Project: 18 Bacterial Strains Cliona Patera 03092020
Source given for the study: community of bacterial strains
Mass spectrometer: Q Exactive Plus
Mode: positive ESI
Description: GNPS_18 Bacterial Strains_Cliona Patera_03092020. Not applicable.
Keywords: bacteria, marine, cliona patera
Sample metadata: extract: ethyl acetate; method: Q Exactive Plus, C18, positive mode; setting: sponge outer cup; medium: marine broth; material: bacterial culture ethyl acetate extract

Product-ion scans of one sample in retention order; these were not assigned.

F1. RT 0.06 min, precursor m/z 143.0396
  55.0544 5
  69.0335 10
  71.9237 4
  78.9970 6
  84.9596 12
  97.0076 31
  97.0284 15
  97.0652 6
  102.0130 6
  114.9665 5
  120.0235 100
  125.0232 35
  132.9758 6
  138.0345 5

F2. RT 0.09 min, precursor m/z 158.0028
  78.9970 7
  97.0077 47
  106.9920 27
  125.0025 100
  148.0185 4

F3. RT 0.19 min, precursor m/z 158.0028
  78.9969 6
  97.0077 41
  106.9919 29
  125.0024 100

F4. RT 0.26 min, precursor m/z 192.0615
  68.9821 5
  82.0136 5
  86.9926 10
  100.0243 17
  105.0032 8
  110.0084 11
  118.0346 5
  128.0190 100
  146.0298 23
  151.0354 4

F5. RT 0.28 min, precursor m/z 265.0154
  62.9818 6
  80.9477 100
  82.9447 19
  90.9765 5
  120.0804 4
  132.1379 5
  218.9832 12

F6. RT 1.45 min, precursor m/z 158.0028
  70.0651 5
  78.9969 7
  97.0077 47
  98.0601 15
  106.9919 28
  125.0024 100

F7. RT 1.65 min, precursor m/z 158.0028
  70.0651 4
  78.9969 7
  97.0077 46
  98.0601 13
  106.9919 29
  125.0024 100

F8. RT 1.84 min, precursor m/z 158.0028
  78.9969 6
  97.0077 46
  98.0601 12
  106.9919 26
  125.0024 100

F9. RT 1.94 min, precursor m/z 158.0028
  78.9969 6
  97.0077 46
  98.0601 8
  106.9919 28
  125.0024 100
  148.0186 4

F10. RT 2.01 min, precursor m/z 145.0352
  84.9599 4
  93.0366 7
  97.0078 13
  99.0442 10
  100.0758 4
  121.9660 22
  122.0191 100
  127.0390 4

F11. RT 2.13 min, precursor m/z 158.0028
  78.9969 6
  97.0076 48
  98.0601 7
  106.9919 28
  125.0024 100

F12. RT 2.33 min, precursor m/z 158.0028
  78.9969 8
  97.0077 46
  98.0601 8
  106.9919 28
  125.0024 100

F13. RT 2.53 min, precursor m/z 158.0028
  78.9969 6
  97.0076 48
  98.0601 7
  106.9919 29
  125.0024 100
  148.0184 4

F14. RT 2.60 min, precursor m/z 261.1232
  68.0495 4
  70.0651 31
  86.0600 26
  86.0963 4
  91.0541 8
  98.0602 4
  114.0549 10
  119.0491 7
  120.0806 93
  131.0492 5
  136.0755 33
  148.0754 4
  160.1120 10
  170.0683 5
  170.0961 5
  187.1228 27
  188.1065 7
  215.1180 47
  233.1277 6
  243.1126 22
  261.1270 100

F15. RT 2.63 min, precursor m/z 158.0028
  78.9969 7
  97.0076 46
  98.0600 8
  106.9918 28
  125.0024 100
  148.0186 5

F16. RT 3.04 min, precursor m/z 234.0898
  160.0587 7
  187.0500 14
  188.0535 67
  205.0607 21
  206.0641 100
  216.0848 24

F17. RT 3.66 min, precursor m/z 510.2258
  160.0040 12
  178.0144 100
  291.2292 37
  438.2280 8
  456.2386 29
  474.2490 9
  510.2245 5

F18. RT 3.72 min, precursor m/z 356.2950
  67.0543 12
  81.0698 23
  93.0699 18
  95.0855 25
  100.0757 24
  105.0698 15
  107.0854 29
  109.1011 23
  119.0855 20
  121.1011 21
  133.1010 21
  135.1166 25
  145.1012 17
  147.1169 19
  149.1326 18
  159.1169 16
  161.1325 20
  173.1323 12
  175.1480 11
  201.1636 18
  203.1431 11
  211.1481 17
  215.1795 28
  229.1590 15
  229.1945 11
  321.2580 40
  339.2684 71
  356.2975 100

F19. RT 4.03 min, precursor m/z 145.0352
  62.9292 28
  97.0077 8
  103.9556 6
  121.9661 100
  122.0191 96
  145.0353 16

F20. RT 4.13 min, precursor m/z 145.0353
  62.9293 26
  97.0077 13
  103.9556 7
  121.9662 100
  122.0192 92
  140.0303 7
  145.0355 12

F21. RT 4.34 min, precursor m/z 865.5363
  80.9479 100
  437.2641 39
  473.2408 68

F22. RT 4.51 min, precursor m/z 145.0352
  62.9292 25
  97.0078 10
  103.9555 10
  121.9661 100
  122.0192 98
  140.0295 7
  145.0353 18

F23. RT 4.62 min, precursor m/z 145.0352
  62.9292 24
  97.0076 4
  99.0442 4
  103.9555 7
  121.9661 100
  122.0192 74
  145.0354 11

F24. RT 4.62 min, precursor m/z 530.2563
  56.9651 10
  193.9794 27
  196.9792 5
  211.9901 100
  212.9742 9
  214.9900 8
  230.0007 43
  235.0061 15
  239.9850 5
  448.2039 71
  466.2145 50
  489.2302 21

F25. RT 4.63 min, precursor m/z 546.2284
  72.9371 9
  90.9478 6
  127.9793 5
  128.9631 11
  143.9748 4
  145.9899 5
  146.9739 7
  209.9517 82
  227.9625 100
  232.9681 12
  245.9731 22
  250.9783 16
  271.9518 8
  352.1949 5
  418.1712 31
  428.1546 13
  436.1812 30
  446.1656 14
  459.1970 6
  464.1761 97
  477.1850 6
  482.1870 35
  505.2026 27

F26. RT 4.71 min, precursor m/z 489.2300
  56.9651 13
  70.0652 10
  193.9794 24
  196.9789 5
  211.9901 100
  212.9741 7
  214.9897 10
  230.0007 52
  235.0063 14
  239.9855 7
  253.0166 5
  448.2039 52
  466.2147 36
  489.2310 14

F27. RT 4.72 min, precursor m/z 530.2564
  56.9651 12
  193.9793 31
  196.9791 6
  211.9901 100
  212.9741 8
  214.9898 8
  230.0007 43
  235.0058 12
  239.9851 7
  253.0154 4
  448.2038 73
  466.2145 48
  489.2301 19

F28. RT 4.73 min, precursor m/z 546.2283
  72.9371 8
  90.9476 5
  127.9793 6
  128.9632 10
  146.9738 9
  209.9517 83
  227.9624 100
  232.9677 13
  245.9729 24
  250.9783 18
  271.9527 5
  286.9905 4
  299.1681 4
  352.1933 6
  418.1704 34
  428.1549 14
  436.1813 30
  446.1653 15
  459.1968 7
  464.1762 95
  477.1950 7
  482.1864 36
  500.2002 4
  505.2027 26

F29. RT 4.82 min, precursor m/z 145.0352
  62.9292 21
  97.0078 7
  103.9558 6
  121.9662 100
  122.0192 79
  140.0300 5
  145.0356 14

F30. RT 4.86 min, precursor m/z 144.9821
  62.9292 27
  97.0077 12
  99.0441 5
  103.9555 7
  121.9661 100
  122.0192 93
  140.0299 5
  144.9822 18

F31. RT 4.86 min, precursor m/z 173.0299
  90.9034 10
  99.0033 18
  122.0192 70
  131.9296 4
  132.0035 17
  145.0354 8
  149.9405 14
  150.0143 100
  173.0302 16

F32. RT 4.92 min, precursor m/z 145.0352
  62.9292 25
  97.0076 9
  103.9555 7
  121.9661 100
  122.0192 89
  140.0297 4
  145.0350 15

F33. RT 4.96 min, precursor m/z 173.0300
  90.9034 14
  99.0034 18
  122.0192 69
  131.9299 8
  132.0035 16
  145.0355 7
  149.9406 27
  150.0144 100
  173.0303 18

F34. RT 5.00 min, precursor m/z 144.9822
  62.9292 22
  97.0078 10
  99.0440 4
  103.9556 5
  121.9661 95
  122.0192 100
  140.0296 6
  144.9825 18

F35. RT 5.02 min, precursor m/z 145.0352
  62.9292 26
  97.0078 10
  103.9555 8
  121.9661 98
  122.0192 100
  140.0297 5
  145.0353 15

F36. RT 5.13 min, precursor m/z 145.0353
  62.9292 24
  97.0076 10
  99.0440 4
  103.9557 7
  121.9661 100
  122.0192 94
  140.0296 6
  145.0354 16

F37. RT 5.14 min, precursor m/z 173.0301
  90.9034 18
  99.0034 20
  122.0192 69
  131.9297 9
  132.0035 18
  145.0354 9
  149.9405 32
  150.0143 100
  173.0301 18

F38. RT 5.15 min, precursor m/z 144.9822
  62.9292 25
  67.9498 8
  97.0077 11
  103.9558 6
  121.9661 100
  122.0192 98
  140.0296 5
  144.9823 20

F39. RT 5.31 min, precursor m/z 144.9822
  62.9292 24
  97.0077 8
  103.9557 4
  121.9661 100
  122.0192 84
  140.0296 4
  144.9824 18

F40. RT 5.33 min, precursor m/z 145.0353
  62.9292 26
  67.9420 5
  97.0077 12
  99.0439 5
  103.9557 6
  121.9661 100
  122.0192 92
  140.0296 6
  145.0352 16

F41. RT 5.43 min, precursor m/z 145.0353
  62.9292 25
  97.0075 9
  103.9558 6
  121.9661 100
  122.0192 84
  140.0295 5
  145.0354 14

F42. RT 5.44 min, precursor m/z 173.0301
  90.9033 13
  99.0033 20
  122.0191 73
  131.9296 8
  132.0034 19
  145.0351 9
  149.9405 28
  150.0143 100
  173.0301 19

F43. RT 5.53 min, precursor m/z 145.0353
  62.9292 23
  97.0077 8
  103.9558 6
  121.9661 100
  122.0192 75
  140.0298 5
  145.0354 12

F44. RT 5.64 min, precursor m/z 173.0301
  90.9033 12
  99.0034 20
  122.0192 74
  131.9297 5
  132.0035 18
  145.0354 9
  149.9406 25
  150.0143 100
  173.0302 18

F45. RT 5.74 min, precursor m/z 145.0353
  62.9292 23
  97.0077 8
  103.9556 6
  121.9661 100
  122.0191 64
  140.0294 6
  145.0354 11

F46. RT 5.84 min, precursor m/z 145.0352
  62.9292 29
  97.0077 6
  99.0442 4
  103.9559 7
  121.9661 100
  122.0192 61
  140.0300 4
  145.0354 12

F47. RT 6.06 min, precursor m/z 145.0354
  62.9293 21
  97.0077 5
  103.9555 7
  121.9662 100
  122.0193 58
  145.0358 11

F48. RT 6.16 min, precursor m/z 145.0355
  62.9293 23
  97.0079 5
  103.9555 7
  121.9663 100
  122.0193 46
  145.0354 10

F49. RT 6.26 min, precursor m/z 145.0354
  62.9293 28
  97.0078 7
  103.9558 8
  121.9663 100
  122.0193 61
  145.0356 11

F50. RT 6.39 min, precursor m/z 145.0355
  62.9293 23
  97.0078 5
  103.9556 6
  121.9663 100
  122.0193 43
  145.0358 10

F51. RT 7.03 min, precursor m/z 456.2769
  160.0046 32
  178.0151 57
  438.2664 100
